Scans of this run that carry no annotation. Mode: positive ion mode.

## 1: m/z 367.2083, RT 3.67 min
over 50%: 367.209, 365.191
20 to 50%: 365.138, 234.122, 365.220, 123.047, 349.198, 269.098, 365.143, 202.111, 201.031, 177.102, 119.082, 151.037, 225.110, 90.067, 175.112, 307.300, 333.211, 99.042, 249.181, 121.103, 171.119, 193.062, 221.119, 329.062
5 to 20%: 181.084, 191.108

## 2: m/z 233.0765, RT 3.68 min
over 50%: 233.077
20 to 50%: 217.102
5 to 20%: 216.052, 159.074, 158.026, 206.114, 130.071, 159.034, 139.072, 223.075, 94.064, 204.030, 125.064, 170.118, 213.045, 222.101
up to 5%: 107.077, 230.909, 143.050, 201.043

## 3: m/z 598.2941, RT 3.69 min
over 50%: 184.073, 598.293, 595.339
20 to 50%: 596.333, 337.083, 369.084, 167.056, 563.282, 594.826, 184.030, 293.041, 351.180, 104.107, 281.151, 467.219, 251.111, 298.070, 527.133, 595.807, 305.101, 353.164, 383.934, 577.340, 161.131, 345.141, 372.197, 381.172, 168.075

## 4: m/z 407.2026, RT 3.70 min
over 50%: 407.205
20 to 50%: 251.124, 405.187
5 to 20%: 145.049, 205.121, 213.042, 233.023, 373.178, 135.046, 157.099, 335.185, 356.109, 263.153, 125.093, 227.122, 187.099, 223.093, 231.121, 262.117, 363.209, 363.254, 137.086, 163.035, 304.351, 342.093, 99.078, 167.068, 262.146

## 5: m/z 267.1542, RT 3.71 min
over 50%: 267.155
5 to 20%: 248.182, 141.014, 113.026, 174.055, 250.087, 203.010, 251.153, 211.091, 258.087, 251.184, 265.170, 143.070, 167.095, 215.018, 153.089, 231.176, 249.153, 119.084, 192.968, 255.094, 215.137, 261.099, 220.099, 164.112

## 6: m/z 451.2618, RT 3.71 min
over 50%: 451.267, 449.248
20 to 50%: 265.105
5 to 20%: 433.271, 118.091, 166.100, 435.726, 342.166, 163.078, 131.093, 199.063, 435.177, 435.231, 449.222, 102.094, 217.093, 263.163, 265.141, 373.167, 123.081, 332.158, 391.169, 415.235, 245.139, 247.126, 393.183, 410.128, 97.051

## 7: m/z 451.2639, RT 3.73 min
over 50%: 451.266
20 to 50%: 449.247, 431.248, 433.257
5 to 20%: 399.068, 413.017, 435.274, 139.054, 107.083, 195.060, 249.077, 395.148, 95.091, 261.132, 191.028, 245.108, 287.119, 377.194, 303.133, 336.187, 386.119, 434.195, 149.060, 419.232, 436.304, 173.061, 225.111, 251.090

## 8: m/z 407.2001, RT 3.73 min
over 50%: 407.204
5 to 20%: 405.231, 405.187, 266.075, 163.037, 203.144, 389.191, 389.283, 308.132, 318.119, 152.078, 383.174, 195.076, 131.056, 177.124, 341.161, 313.049, 105.065, 364.075, 369.230, 225.070, 251.137, 288.197, 153.091, 332.859, 213.116, 223.111, 267.073

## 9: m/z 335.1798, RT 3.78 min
over 50%: 335.182
5 to 20%: 313.940, 170.133, 183.102, 128.050, 267.158, 226.098, 225.019, 107.089, 184.071, 229.073, 239.121, 259.053, 177.126, 315.258, 326.092, 167.074, 284.060, 223.176, 268.080, 279.144, 298.170, 221.167, 333.207, 115.076, 205.007, 239.201, 149.060

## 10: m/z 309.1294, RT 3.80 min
over 50%: 309.128
20 to 50%: 193.153, 293.210, 293.235, 183.134, 107.089, 263.027, 307.190, 110.071, 169.122, 211.024, 211.163, 245.145, 291.202
5 to 20%: 127.070, 175.107, 187.147, 224.174, 247.173, 145.046, 148.060, 149.043, 121.105, 257.073, 86.097, 139.049, 151.107, 235.180

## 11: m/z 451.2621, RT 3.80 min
over 50%: 451.264, 449.251
20 to 50%: 191.102, 431.228, 433.255
5 to 20%: 245.139, 292.193, 177.073, 249.250, 199.119, 251.146, 326.135, 97.090, 119.047, 149.096, 155.143, 167.110, 264.184, 408.242, 206.097, 213.115, 299.113, 305.094, 369.360, 395.111, 93.070, 183.116, 223.138

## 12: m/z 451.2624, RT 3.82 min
over 50%: 451.265
20 to 50%: 449.215, 449.252, 335.183
5 to 20%: 251.128, 207.137, 223.159, 140.084, 227.109, 107.093, 163.075, 234.082, 417.155, 191.105, 285.085, 377.188, 399.255, 419.257, 432.171, 350.136, 351.147, 145.104, 333.161, 229.022, 275.169, 415.201, 137.055, 155.108

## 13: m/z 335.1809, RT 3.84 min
over 50%: 335.183
5 to 20%: 333.167, 223.105, 186.051, 286.118, 174.102, 319.192, 321.102, 193.200, 303.670, 192.133, 125.028, 309.108, 244.077, 280.145, 165.129, 121.096, 168.070, 247.026, 278.127, 322.095, 245.131, 282.887, 235.049, 264.123, 290.185, 267.151, 289.175

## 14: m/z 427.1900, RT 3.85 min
over 50%: 427.193
20 to 50%: 425.287, 425.220, 111.085, 355.098, 137.097, 236.073
5 to 20%: 351.115, 361.102, 139.051, 261.173, 289.141, 223.135, 231.112, 233.118, 291.078, 217.075, 229.073, 280.080, 325.251, 223.100, 227.127, 370.118, 244.121, 366.183, 409.181, 413.276, 304.076

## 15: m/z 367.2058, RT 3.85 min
over 50%: 367.209
20 to 50%: 350.203, 365.139, 313.074, 184.085, 349.253, 272.106, 270.905, 183.067, 176.039, 275.182, 329.340, 271.111, 347.180, 137.062, 195.118, 333.197, 203.033, 210.186, 267.119, 348.078, 365.220, 259.118, 265.111, 274.159, 312.211, 347.272
5 to 20%: 125.089

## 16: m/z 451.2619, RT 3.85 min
over 50%: 451.261, 449.254
20 to 50%: 335.185, 393.226, 435.271, 449.211, 237.078, 355.684, 251.165, 277.148, 283.171
5 to 20%: 227.040, 173.056, 240.021, 287.335, 83.048, 226.125, 185.018, 375.177, 384.231, 413.118, 186.005, 227.127, 131.086, 247.095, 249.068, 229.160, 295.108

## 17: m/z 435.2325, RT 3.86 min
over 50%: 233.076, 433.260, 133.107, 235.120, 309.164, 368.220
20 to 50%: 433.188, 104.069, 433.222, 205.087, 369.085, 377.232, 139.044, 193.081, 235.065, 273.178, 333.659, 221.114, 419.289, 433.136, 127.081, 213.106, 281.144, 307.178, 361.067, 375.208, 399.211, 167.121

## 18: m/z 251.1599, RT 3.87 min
over 50%: 251.161
5 to 20%: 235.165, 203.058, 233.111, 104.103, 189.125, 213.921, 115.964, 133.104, 198.047, 229.109, 202.103
up to 5%: 97.054, 233.139

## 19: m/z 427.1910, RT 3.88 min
over 50%: 425.213
20 to 50%: 427.191, 425.260, 225.111, 226.122, 333.178
5 to 20%: 269.082, 249.112, 209.050, 221.113, 221.146, 275.126, 141.125, 325.150, 395.246, 210.085, 241.105, 199.062, 289.122, 351.215, 178.185, 229.097, 395.127, 409.179, 153.096, 211.094, 267.167, 283.094

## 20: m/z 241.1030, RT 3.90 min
over 50%: 241.105
5 to 20%: 218.086, 195.110, 233.127, 181.114, 167.108, 165.132, 149.096, 169.055, 189.115, 215.067, 226.030, 128.075, 97.068, 205.124, 219.143, 239.131, 201.097, 231.088, 225.151, 239.038, 139.110, 123.010, 223.064, 113.066, 197.084
up to 5%: 197.140

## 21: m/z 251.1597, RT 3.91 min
over 50%: 251.160
up to 5%: 238.110, 163.144, 169.120, 198.931, 165.088, 149.131, 151.112, 189.046, 133.102, 155.004, 179.059, 182.085, 187.107, 197.140, 152.117, 227.959, 228.959, 224.977, 153.111, 168.993, 192.076, 219.102, 233.145, 249.151, 249.250, 242.087, 189.104

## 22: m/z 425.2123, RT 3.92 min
over 50%: 176.118, 172.041, 407.248, 314.157, 167.103, 423.198, 309.171, 363.217, 389.256, 205.110, 279.161, 391.246, 282.097, 285.102, 199.108, 227.127, 378.169, 252.113, 313.166, 235.129, 243.154, 347.124, 235.092, 239.125, 285.048, 286.172, 374.253, 407.214

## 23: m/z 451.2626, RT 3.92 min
over 50%: 451.267, 449.253
20 to 50%: 335.179, 265.141, 251.163, 449.208, 215.050, 246.076, 431.190
5 to 20%: 114.100, 266.885, 271.092, 308.150, 204.073, 135.082, 368.404, 435.204, 436.184, 245.149, 171.114, 191.105, 99.044, 235.092, 427.184, 273.079, 436.284, 121.039, 150.063

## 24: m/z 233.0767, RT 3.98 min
over 50%: 233.080
20 to 50%: 196.986, 126.985, 141.071, 198.081, 161.083, 183.081, 220.082, 157.049, 125.095, 177.058, 225.064
5 to 20%: 111.041, 203.101, 215.041, 190.044, 225.001, 209.113, 134.995, 186.008, 216.053, 209.970, 145.015
up to 5%: 211.172

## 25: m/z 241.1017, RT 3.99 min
over 50%: 241.104
5 to 20%: 83.085, 223.028, 97.029, 163.111, 165.042, 183.102, 194.151, 220.099, 225.055, 239.127, 200.981, 193.126, 173.003, 174.999, 201.048, 207.019, 202.060, 229.064, 149.001

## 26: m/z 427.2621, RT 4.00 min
over 50%: 427.267
20 to 50%: 425.254, 260.022, 165.124
5 to 20%: 233.081, 317.075, 383.200, 97.101, 201.125, 272.118, 293.010, 161.067, 255.094, 123.083, 387.124, 395.242, 221.114, 263.108, 321.102, 324.135, 173.055, 243.001, 278.193, 315.226, 372.155, 403.708, 411.229, 200.101

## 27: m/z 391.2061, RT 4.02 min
over 50%: 391.209
5 to 20%: 389.201, 215.140, 157.086, 183.075, 328.134, 159.085, 297.081, 345.143, 375.233, 97.031, 241.121, 364.230, 301.118, 389.154, 181.116, 95.085, 179.085, 213.132, 123.039, 372.175, 373.236, 149.101, 293.212, 363.201, 376.212, 389.656, 196.129

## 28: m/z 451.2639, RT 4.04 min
over 50%: 451.267
20 to 50%: 449.251, 335.182, 393.229, 449.217, 261.112, 433.252
5 to 20%: 225.070, 419.199, 400.063, 331.124, 403.208, 405.202, 332.118, 295.145, 431.195, 107.081, 109.029, 222.021, 403.172, 123.083, 245.133, 415.235, 156.080, 193.048, 293.136, 433.683, 107.036

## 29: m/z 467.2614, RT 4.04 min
over 50%: 467.267, 449.258
20 to 50%: 251.126, 465.240, 293.124, 137.090, 465.174, 465.340, 215.020, 351.171, 127.072, 307.147, 323.225, 325.136
5 to 20%: 149.065, 165.126, 83.047, 123.079, 201.017, 256.113, 199.105, 205.061, 209.110, 198.080, 231.136, 265.075, 315.159, 346.938

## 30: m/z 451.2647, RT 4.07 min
over 50%: 451.265, 209.077
20 to 50%: 449.252, 335.180, 309.161, 449.206
5 to 20%: 265.105, 434.255, 249.148, 413.254, 349.198, 377.190, 265.154, 291.174, 307.102, 309.115, 338.650, 355.245, 110.068, 167.062, 181.062, 234.119, 266.105, 357.207, 207.118, 252.116, 296.200, 109.062

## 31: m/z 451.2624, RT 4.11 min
over 50%: 451.264
20 to 50%: 449.250, 335.186, 449.210, 189.054
5 to 20%: 201.100, 309.173, 209.114, 247.139, 261.116, 135.079, 235.096, 235.129, 206.086, 229.103, 251.118, 392.200, 435.208, 293.132, 325.216, 324.114, 351.210, 415.242, 252.101, 407.286, 151.075, 183.143, 207.074

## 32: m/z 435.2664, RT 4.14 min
over 50%: 435.267, 433.264
20 to 50%: 433.214, 261.113, 401.226, 389.201, 139.054, 365.234, 182.072, 286.155, 329.167, 227.127, 254.116, 415.043, 433.161, 174.105, 181.053, 249.140, 377.239, 383.211, 235.169, 274.137
5 to 20%: 234.122, 311.230, 335.163, 111.074, 248.151, 417.119

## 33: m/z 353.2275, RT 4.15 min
over 50%: 353.229
20 to 50%: 351.213
5 to 20%: 133.100, 295.159, 339.028, 301.184, 223.138, 119.091, 249.074, 91.055, 180.124, 245.152, 266.072, 163.114, 167.108, 195.029, 76.101, 106.074, 181.047, 319.132, 153.096, 193.120, 209.116, 260.135, 335.223, 337.215, 335.097, 239.140

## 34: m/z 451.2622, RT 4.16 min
over 50%: 451.266
20 to 50%: 449.253
5 to 20%: 431.211, 449.212, 234.153, 309.169, 334.165, 322.156, 433.260, 176.039, 338.218, 122.995, 158.072, 167.067, 191.072, 220.167, 245.027, 209.076, 223.095, 426.180, 341.121, 436.258, 449.296, 139.119, 217.085, 249.112, 387.666, 83.054

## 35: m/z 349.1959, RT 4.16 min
over 50%: 349.198
5 to 20%: 109.104, 141.147, 160.081, 190.116, 247.126, 136.902, 188.100, 158.102, 193.123, 329.120, 160.010, 173.120, 196.146, 223.132, 99.064, 209.079, 333.244, 113.064, 166.075, 305.175, 189.107, 189.128, 308.024, 347.182, 174.123, 210.143, 211.139

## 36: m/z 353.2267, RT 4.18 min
over 50%: 353.230
20 to 50%: 351.213
5 to 20%: 123.114, 261.180, 145.109, 211.142, 99.041, 279.134, 181.025, 291.193, 323.089, 219.163, 237.087, 255.107, 209.047, 275.047, 301.055, 137.036, 201.130, 214.058, 335.177, 343.172, 351.182, 144.093, 203.177, 91.054, 220.126, 165.088

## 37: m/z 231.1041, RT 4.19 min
over 50%: 100.045, 142.047, 138.057, 222.098, 207.048, 180.097, 125.095, 146.053, 225.079, 89.029, 189.114, 213.109
20 to 50%: 158.984, 214.134
5 to 20%: 126.874

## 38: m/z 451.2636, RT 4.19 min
over 50%: 451.268, 449.254
20 to 50%: 431.242
5 to 20%: 150.092, 335.183, 213.126, 233.078, 194.090, 265.085, 219.104, 332.172, 380.651, 213.048, 231.094, 210.090, 347.179, 396.213, 428.963, 247.070, 196.026, 251.086, 291.156, 311.198, 318.154, 319.192, 337.174, 340.139, 419.248

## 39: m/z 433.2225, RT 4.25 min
over 50%: 433.219
20 to 50%: 125.097, 246.122, 191.154, 427.751, 99.044, 352.666, 186.054, 188.127, 233.056, 330.222
5 to 20%: 417.229, 327.164, 353.149, 395.721, 413.234, 431.049, 431.305, 211.084, 300.185, 317.138, 336.180, 417.276, 106.030, 233.111, 375.204, 97.101, 121.041

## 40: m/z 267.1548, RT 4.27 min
over 50%: 267.157
5 to 20%: 172.056, 150.129, 231.176, 174.105, 85.064, 209.154, 221.120, 184.133, 250.150, 161.098, 198.998, 123.083, 156.147, 251.197, 249.194, 251.238
up to 5%: 231.139, 241.075

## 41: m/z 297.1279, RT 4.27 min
over 50%: 297.130
5 to 20%: 261.186, 139.042, 254.213, 171.047, 176.079, 94.965, 107.089, 169.088, 147.167, 295.196, 280.152, 221.152, 279.198, 291.115, 151.114, 190.995, 237.066, 254.144, 271.085, 125.093, 202.979, 216.891, 251.162, 223.099, 235.211, 109.066, 239.121

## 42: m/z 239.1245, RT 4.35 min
over 50%: 216.085, 181.116, 180.059, 220.936, 127.056, 163.058, 164.069, 223.108, 107.047, 221.120, 163.076, 110.033, 123.068
20 to 50%: 117.082, 203.138, 227.130, 229.124, 222.172

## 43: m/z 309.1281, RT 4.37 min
over 50%: 309.131
5 to 20%: 163.068, 222.184, 245.105, 307.153, 155.102, 99.038, 290.192, 107.083, 169.103, 209.082, 291.105, 251.766, 292.197, 163.114, 189.087, 236.070, 247.167, 229.197, 293.226, 202.069, 273.191, 196.059, 221.120, 262.140, 162.083, 205.047, 281.204

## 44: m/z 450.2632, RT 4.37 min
over 50%: 415.234, 121.039, 448.236, 245.140, 227.123, 121.101, 218.104
20 to 50%: 125.098, 351.210, 99.046, 234.089, 261.186, 393.195, 109.064, 301.097, 249.106, 233.083, 447.212, 199.136, 270.191, 373.159, 433.194, 123.026, 319.238, 413.146, 415.156, 251.124, 295.186

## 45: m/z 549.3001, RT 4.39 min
over 50%: 547.283, 267.064, 175.079, 549.302, 351.184, 137.093, 351.214, 281.130, 125.004, 143.108, 153.091, 166.031, 297.161, 547.356, 227.140, 422.042
20 to 50%: 324.222, 445.251, 271.197, 99.046, 245.136, 375.259, 384.657, 397.134, 189.090, 263.137, 277.849, 135.079

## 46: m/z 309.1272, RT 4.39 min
over 50%: 309.132
20 to 50%: 165.133, 293.210
5 to 20%: 225.046, 261.109, 171.008, 195.093, 275.216, 183.035, 291.198, 237.142, 275.191, 119.089, 135.079, 139.108, 270.099, 175.147, 223.132, 185.127, 225.076, 260.855, 278.144, 287.089, 248.867, 302.125, 277.109, 205.127, 211.172

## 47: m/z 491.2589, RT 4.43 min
over 50%: 491.259
20 to 50%: 471.253, 489.253, 97.101, 336.239, 283.150
5 to 20%: 253.006, 263.076, 336.035, 258.051, 453.248, 150.066, 329.048, 251.105, 335.172, 351.273, 475.260, 190.965, 277.175, 394.221, 195.101, 201.099, 208.138, 209.136, 267.151, 337.200, 377.191, 139.044

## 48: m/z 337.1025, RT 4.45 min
over 50%: 337.103, 335.187
20 to 50%: 318.157, 101.060, 319.284, 268.145, 207.094
5 to 20%: 113.062, 185.115, 85.062, 253.139, 99.042, 205.107, 293.045, 153.049, 157.081, 219.105, 255.120, 319.160, 165.022, 223.075, 276.191, 320.913, 147.121, 189.188, 195.068, 217.011, 287.204

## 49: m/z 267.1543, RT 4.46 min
over 50%: 169.008, 249.152, 258.086, 209.194, 149.089, 169.073, 209.076
20 to 50%: 231.136, 247.070, 251.187, 133.102, 255.094

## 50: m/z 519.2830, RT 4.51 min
over 50%: 517.279, 359.178, 467.177, 366.164, 167.077, 301.180, 137.060, 346.731, 349.194, 501.263
20 to 50%: 177.116, 392.149, 227.133, 248.179, 474.688, 281.061, 367.293, 275.126, 281.094, 388.246, 125.080, 171.052, 161.095, 189.134, 211.091, 292.238, 313.174, 498.531

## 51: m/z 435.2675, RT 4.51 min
over 50%: 435.273
5 to 20%: 433.254, 433.216, 93.072, 291.680, 97.078, 176.057, 331.096, 410.467, 165.078, 307.154, 135.074, 312.127, 102.051, 120.055, 417.216, 417.269, 115.076, 309.173, 123.039, 333.183, 390.309, 185.110, 265.101, 268.165, 338.152, 377.198, 405.175

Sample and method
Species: Homo sapiens
Acquired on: maXis
Clinical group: healthy
Time: Week 4
Material: skin swab, lower back
Method: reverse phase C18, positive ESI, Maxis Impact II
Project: Lululemon clothes study
